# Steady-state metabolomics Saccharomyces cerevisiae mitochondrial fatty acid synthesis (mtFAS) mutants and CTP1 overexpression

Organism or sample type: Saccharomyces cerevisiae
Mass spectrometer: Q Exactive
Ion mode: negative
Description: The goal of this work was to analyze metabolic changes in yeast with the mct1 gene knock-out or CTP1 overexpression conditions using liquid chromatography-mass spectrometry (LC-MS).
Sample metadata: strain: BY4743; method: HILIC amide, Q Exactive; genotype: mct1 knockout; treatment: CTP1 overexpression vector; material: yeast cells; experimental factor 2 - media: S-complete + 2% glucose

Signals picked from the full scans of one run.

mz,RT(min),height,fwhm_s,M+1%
121.056,3.73,1.5e6,2,-
156.057,3.77,7.7e6,13,-
82.030,3.77,6.5e6,2,-
110.036,3.77,5.2e6,17,-
81.046,3.77,3.5e6,9,-
106.049,3.77,1.8e6,1,-
151.063,3.77,1.8e6,7,-
121.056,3.77,1.7e6,2,-
106.046,3.77,2.6e6,2,-
82.030,3.80,5.8e6,5,-
136.892,3.81,8.8e6,1,-
135.895,3.81,4.0e6,2,-
213.017,3.81,3.1e6,2,-
153.869,3.81,1.6e6,3,-
82.041,3.85,5.0e6,3,-
121.056,3.85,1.6e6,3,-
131.041,3.85,2.9e6,3,-
81.046,3.87,3.4e6,5,-
136.041,3.88,2.9e6,3,-
166.051,3.88,2.1e6,2,-
150.056,3.89,8.5e6,2,9
290.080,3.89,1.5e6,2,-
135.895,3.89,9.7e6,2,-
213.017,3.89,5.3e6,1,-
132.868,3.89,4.2e6,1,-
132.901,3.89,4.0e6,1,-
135.971,3.89,3.8e6,1,-
153.869,3.89,3.1e6,3,-
137.892,3.89,2.6e6,1,-
82.030,3.90,5.8e6,1,-
82.041,3.91,6.1e6,3,-
121.028,3.91,3.1e6,1,-
141.021,3.91,2.9e6,2,-
106.037,3.91,2.1e6,1,-
151.063,3.91,1.8e6,3,-
91.034,3.91,1.7e6,9,-
121.056,3.91,1.7e6,1,-
264.055,3.91,6.3e6,2,-
290.080,3.91,2.6e6,2,-
150.056,3.92,5.5e6,2,-
106.045,3.93,4.7e6,4,-
120.061,3.93,1.8e6,7,-
81.046,3.93,3.1e6,3,-
186.042,3.93,1.9e6,3,-
136.892,3.94,5.7e6,1,-
123.020,3.95,3.6e6,7,-
106.046,3.95,2.1e6,2,-
106.047,3.95,1.8e6,3,-
145.016,3.95,1.7e6,4,-
120.021,3.95,7.3e6,2,-
82.030,3.95,5.6e6,4,-
108.021,3.95,4.5e6,4,-
81.046,3.95,3.3e6,3,-
97.005,3.95,2.6e6,1,-
96.009,3.95,2.4e6,7,-
124.015,3.95,2.2e6,3,-
119.049,3.95,1.9e6,2,-
151.063,3.95,1.8e6,1,-
213.017,3.96,5.7e6,1,-
264.055,3.96,5.7e6,1,-
192.034,3.96,3.1e6,1,-
135.971,3.96,2.5e6,1,-
153.869,3.96,2.3e6,2,-
144.044,3.97,2.4e6,4,-
106.038,3.97,2.4e6,1,-
134.040,3.97,1.6e6,6,-
151.063,3.97,1.6e6,2,-
134.899,4.00,2.0e6,3,-
82.030,4.01,4.8e6,3,-
81.046,4.02,2.8e6,3,-
117.021,4.02,3.5e6,4,-
150.056,4.02,8.6e6,1,-
168.067,4.02,8.5e6,2,-
264.055,4.02,6.4e6,1,-
132.868,4.02,2.7e6,6,-
290.080,4.02,2.4e6,1,-
82.030,4.04,5.1e6,2,-
135.895,4.04,5.3e6,3,-
131.041,4.04,2.7e6,2,-
141.021,4.04,2.6e6,2,-
132.901,4.04,2.6e6,6,-
135.971,4.04,1.9e6,4,-
151.063,4.04,1.7e6,9,-
137.892,4.04,1.5e6,9,-
106.045,4.05,3.8e6,2,-
106.046,4.05,1.8e6,2,-
108.902,4.07,1.9e6,5,-
82.041,4.08,5.0e6,3,-
82.030,4.08,4.7e6,4,-
731.028,4.09,2.1e6,6,-
120.021,4.10,6.3e6,3,-
117.021,4.10,4.2e6,3,-
121.028,4.10,3.5e6,1,-
106.046,4.10,2.3e6,2,-
118.005,4.10,1.8e6,3,-
264.055,4.12,4.7e6,1,-
155.866,4.12,2.4e6,3,-
350.101,4.12,2.2e6,4,-
168.067,4.13,5.1e6,2,-
150.056,4.13,3.0e6,2,-
92.928,4.13,2.7e6,4,-
464.278,4.13,2.5e6,2,-
82.041,4.14,5.0e6,2,-
82.030,4.14,4.7e6,2,-
106.047,4.14,1.8e6,1,-
77.014,4.14,1.5e6,2,-
89.015,4.15,8.8e6,2,-
155.037,4.15,7.2e6,2,-
158.047,4.15,6.4e6,2,-
120.021,4.15,6.1e6,2,-
159.031,4.15,5.7e6,2,-
170.047,4.15,5.5e6,2,-
115.031,4.15,4.7e6,2,-
108.021,4.15,4.0e6,2,-
117.021,4.15,3.8e6,2,-
106.045,4.15,3.5e6,2,-
121.028,4.15,3.1e6,1,-
141.021,4.15,3.1e6,1,-
144.044,4.15,2.6e6,1,-
185.071,4.15,2.0e6,2,-
119.049,4.15,2.0e6,2,-
121.056,4.15,1.9e6,1,-
173.066,4.15,1.9e6,4,-
124.015,4.15,1.7e6,1,-
97.005,4.15,1.6e6,2,-
145.016,4.15,1.5e6,2,-
134.056,4.15,1.5e6,3,-
136.016,4.15,1.5e6,2,-
569.273,4.16,2.2e6,2,-
82.030,4.17,3.5e6,2,-
264.055,4.18,4.9e6,3,-
92.928,4.18,3.7e6,3,-
114.056,4.18,2.9e6,2,-
197.022,4.18,2.8e6,2,-
135.895,4.19,7.5e6,1,15
132.868,4.19,6.6e6,2,-
192.034,4.19,6.5e6,2,-
135.971,4.19,3.6e6,1,-
132.901,4.19,3.5e6,2,-
169.834,4.19,3.5e6,3,-
167.837,4.19,3.0e6,2,-
213.017,4.19,1.9e6,2,-
194.047,4.19,1.6e6,2,-
82.041,4.19,4.2e6,3,-
82.041,4.21,5.3e6,2,-
150.056,4.23,6.1e6,2,-
135.895,4.23,5.8e6,2,14
132.868,4.23,4.7e6,2,-
350.101,4.23,3.5e6,3,-
132.901,4.23,2.8e6,2,-
169.834,4.23,2.1e6,2,-
94.925,4.24,2.2e6,12,-
411.108,4.24,1.9e6,6,30
82.030,4.26,3.9e6,4,-
121.056,4.26,1.6e6,4,-
159.031,4.26,4.8e6,4,-
162.079,4.26,3.8e6,47,-
255.100,4.26,3.3e6,8,-
251.105,4.26,3.2e6,16,-
148.063,4.26,3.0e6,29,-
132.040,4.26,3.0e6,1,-
241.084,4.26,2.9e6,23,-
197.058,4.26,2.3e6,3,-
249.089,4.26,2.3e6,6,-
240.089,4.26,2.2e6,5,-
151.063,4.26,2.1e6,11,-
291.111,4.26,1.8e6,6,-
226.085,4.26,1.7e6,6,-
140.002,4.26,1.7e6,1,-
279.111,4.26,1.6e6,4,-
154.041,4.26,1.6e6,1,-
290.116,4.26,1.5e6,4,-
276.100,4.26,1.5e6,6,-
269.116,4.26,1.5e6,26,-
129.034,4.27,1.7e6,2,-
168.067,4.28,4.9e6,1,-
150.056,4.28,4.8e6,1,-
132.901,4.28,3.1e6,2,-
192.034,4.28,4.7e6,2,-
167.837,4.28,2.6e6,2,-
247.014,4.28,1.9e6,8,-
89.015,4.29,9.8e6,4,-
155.037,4.29,6.6e6,2,-
120.021,4.29,5.8e6,2,-
147.032,4.29,5.6e6,2,-
82.041,4.29,5.1e6,4,-
82.030,4.29,3.9e6,1,-
108.021,4.29,3.9e6,4,-
117.021,4.29,3.8e6,1,-
146.056,4.29,3.6e6,2,-
130.046,4.29,3.3e6,4,-
132.021,4.29,3.1e6,2,-
141.021,4.29,3.1e6,1,-
121.028,4.29,3.0e6,2,-
144.044,4.29,2.5e6,2,-
173.066,4.29,2.1e6,2,-
174.042,4.29,2.0e6,5,-
186.042,4.29,1.8e6,3,-
185.071,4.29,1.8e6,4,-
97.005,4.29,1.6e6,2,-
120.044,4.29,1.6e6,4,-
134.041,4.29,1.5e6,1,-
135.895,4.30,8.0e6,2,-
150.056,4.30,7.4e6,2,-
132.868,4.30,7.2e6,2,-
264.055,4.30,3.2e6,3,-
169.834,4.30,3.2e6,2,-
137.892,4.30,2.6e6,2,-
135.971,4.30,2.4e6,4,-
123.902,4.30,1.6e6,4,-
243.135,4.30,1.5e6,8,-
218.068,4.30,1.7e6,14,-
82.041,4.30,5.3e6,2,-
82.041,4.35,5.4e6,2,-
82.030,4.35,4.8e6,2,-
119.045,4.35,2.4e6,3,-
151.063,4.35,2.1e6,3,-
350.101,4.36,2.5e6,4,20
82.041,4.37,5.5e6,4,-
725.425,4.40,2.6e6,12,-
559.318,4.40,2.6e6,13,-
107.038,4.41,3.2e6,3,-
106.045,4.41,2.8e6,2,-
144.044,4.41,2.1e6,1,-
151.063,4.41,2.0e6,4,-
124.016,4.41,1.6e6,1,-
558.314,4.42,6.7e6,14,-
506.325,4.42,5.0e6,15,33
192.034,4.42,3.3e6,2,-
141.021,4.44,3.2e6,2,-
145.016,4.44,1.9e6,2,-
150.056,4.44,2.4e6,6,-
82.041,4.44,5.1e6,1,-
409.092,4.45,2.2e6,3,-
82.030,4.45,3.7e6,2,-
117.021,4.46,3.3e6,3,-
121.028,4.46,2.9e6,2,-
106.045,4.46,2.0e6,2,-
557.321,4.47,6.1e6,14,-
215.105,4.49,1.9e6,41,-
82.030,4.50,4.4e6,1,-
222.079,4.50,3.0e6,11,-
144.044,4.50,2.4e6,2,-
187.082,4.50,2.2e6,2,-
247.014,4.50,1.5e6,5,-
197.808,4.50,1.5e6,4,-
94.925,4.51,2.0e6,5,-
346.109,4.52,1.9e6,7,-
82.041,4.52,6.0e6,5,-
82.030,4.52,3.9e6,4,-
151.063,4.52,2.3e6,10,-
131.041,4.53,3.9e6,5,-
167.837,4.53,1.7e6,4,-
105.020,4.54,2.0e6,2,-
250.085,4.54,1.8e6,19,-
282.111,4.54,1.7e6,6,-
134.899,4.56,3.1e6,1,-
118.005,4.56,1.5e6,7,-
82.030,4.58,2.7e6,1,-
251.079,4.58,9.6e6,2,9
135.895,4.58,8.5e6,1,-
169.834,4.58,5.3e6,1,-
281.089,4.58,4.9e6,2,-
168.067,4.58,4.5e6,1,-
167.837,4.58,4.2e6,2,-
114.056,4.58,4.1e6,1,-
153.869,4.58,4.1e6,8,-
82.041,4.58,3.8e6,2,-
137.892,4.58,3.7e6,1,-
190.051,4.58,3.7e6,1,-
150.056,4.58,3.5e6,1,-
268.059,4.58,3.4e6,1,-
132.901,4.58,3.3e6,1,-
197.072,4.58,3.2e6,1,-
135.971,4.58,3.1e6,1,-
287.140,4.58,2.9e6,3,-
171.832,4.58,2.4e6,2,-
243.135,4.58,2.2e6,1,-
318.065,4.58,2.1e6,2,-
137.987,4.58,1.6e6,1,-
215.033,4.58,1.6e6,2,-
213.017,4.58,1.6e6,2,-
190.037,4.58,1.6e6,2,-
108.902,4.61,2.2e6,5,-
82.041,4.62,4.5e6,3,-
82.030,4.62,3.7e6,3,-
132.868,4.64,6.7e6,1,-
89.015,4.66,1.0e7,7,-
173.083,4.66,9.9e6,13,-
156.057,4.66,9.4e6,7,-
183.068,4.66,9.1e6,7,14
107.025,4.66,8.9e6,7,-
210.079,4.66,8.4e6,13,12
200.094,4.66,7.4e6,47,-
149.047,4.66,7.4e6,5,-
142.041,4.66,7.4e6,7,11
169.052,4.66,7.0e6,13,-
202.074,4.66,6.8e6,23,-
212.094,4.66,6.6e6,13,-
155.037,4.66,6.5e6,4,-
143.037,4.66,6.1e6,4,-
174.079,4.66,5.4e6,47,13
110.036,4.66,5.3e6,12,-
120.021,4.66,5.3e6,3,-
115.031,4.66,4.9e6,7,-
182.047,4.66,4.8e6,4,-
239.105,4.66,4.7e6,17,-
170.047,4.66,4.2e6,6,-
190.074,4.66,4.1e6,34,-
82.030,4.66,3.8e6,2,-
117.021,4.66,3.8e6,4,-
224.094,4.66,3.7e6,9,-
160.063,4.66,3.7e6,9,-
181.052,4.66,3.2e6,7,-
197.083,4.66,3.1e6,7,-
81.046,4.66,2.7e6,7,-
195.068,4.66,2.7e6,11,-
146.047,4.66,2.7e6,5,-
140.002,4.66,2.5e6,2,-
144.044,4.66,2.5e6,2,-
129.046,4.66,2.5e6,3,-
141.021,4.66,2.4e6,3,-
151.063,4.66,2.3e6,13,-
179.058,4.66,2.1e6,21,-
102.010,4.66,2.0e6,1,-
214.093,4.66,2.0e6,3,-
129.034,4.66,1.9e6,3,-
77.014,4.66,1.9e6,3,-
103.031,4.66,1.6e6,2,-
137.047,4.66,1.6e6,6,-
119.049,4.66,1.6e6,4,-
236.094,4.66,1.6e6,8,-
167.037,4.66,1.5e6,4,-
208.063,4.66,2.0e6,9,-
154.041,4.66,1.9e6,4,-
136.892,4.67,9.3e6,2,-
464.278,4.67,5.3e6,2,-
251.079,4.67,4.4e6,2,-
153.869,4.67,4.2e6,2,-
135.895,4.67,3.8e6,2,-
281.089,4.67,3.4e6,2,-
155.866,4.67,3.0e6,3,-
238.085,4.67,2.7e6,8,-
731.028,4.67,2.6e6,2,-
409.092,4.67,2.6e6,1,-
287.140,4.67,2.4e6,3,-
268.059,4.67,2.4e6,1,-
94.005,4.67,1.8e6,12,-
320.081,4.67,1.7e6,1,-
321.123,4.67,1.6e6,2,-
318.065,4.67,1.6e6,1,-
134.047,4.68,2.3e6,2,-
82.030,4.69,3.6e6,2,-
133.057,4.69,1.9e6,6,-
140.002,4.69,1.9e6,3,-
130.029,4.69,1.7e6,7,-
82.041,4.72,5.3e6,2,-
82.030,4.72,3.7e6,3,-
153.869,4.74,4.0e6,2,-
108.902,4.74,1.7e6,2,-
135.895,4.75,9.3e6,2,-
158.047,4.75,8.9e6,4,-
277.119,4.75,7.4e6,1,-
132.868,4.75,7.3e6,2,-
287.140,4.75,6.2e6,2,-
320.081,4.75,5.7e6,2,-
243.135,4.75,4.8e6,2,-
169.834,4.75,4.8e6,2,-
132.900,4.75,4.6e6,2,-
82.041,4.75,4.6e6,2,-
190.037,4.75,4.4e6,1,-
268.059,4.75,3.9e6,2,-
254.116,4.75,3.7e6,2,-
318.065,4.75,3.6e6,2,-
155.866,4.75,3.6e6,3,-
298.070,4.75,3.5e6,2,-
135.971,4.75,3.5e6,1,-
197.072,4.75,3.5e6,2,-
137.892,4.75,3.2e6,2,-
190.051,4.75,2.8e6,2,-
228.034,4.75,2.7e6,2,-
152.003,4.75,2.7e6,2,-
124.992,4.75,2.5e6,2,-
168.067,4.75,2.5e6,2,-
243.171,4.75,2.0e6,3,-
137.987,4.75,2.0e6,4,-
731.028,4.75,2.0e6,3,-
175.026,4.75,1.8e6,2,-
195.114,4.75,1.5e6,3,-
82.030,4.76,4.2e6,2,-
144.044,4.76,2.2e6,4,-
121.056,4.76,1.5e6,4,-
121.028,4.76,2.5e6,3,-
96.057,4.79,5.7e6,9,-
82.030,4.79,5.1e6,4,-
82.041,4.79,4.8e6,5,-
106.037,4.79,4.2e6,2,-
106.045,4.79,4.0e6,3,-
99.020,4.79,3.0e6,4,-
106.046,4.79,2.5e6,1,-
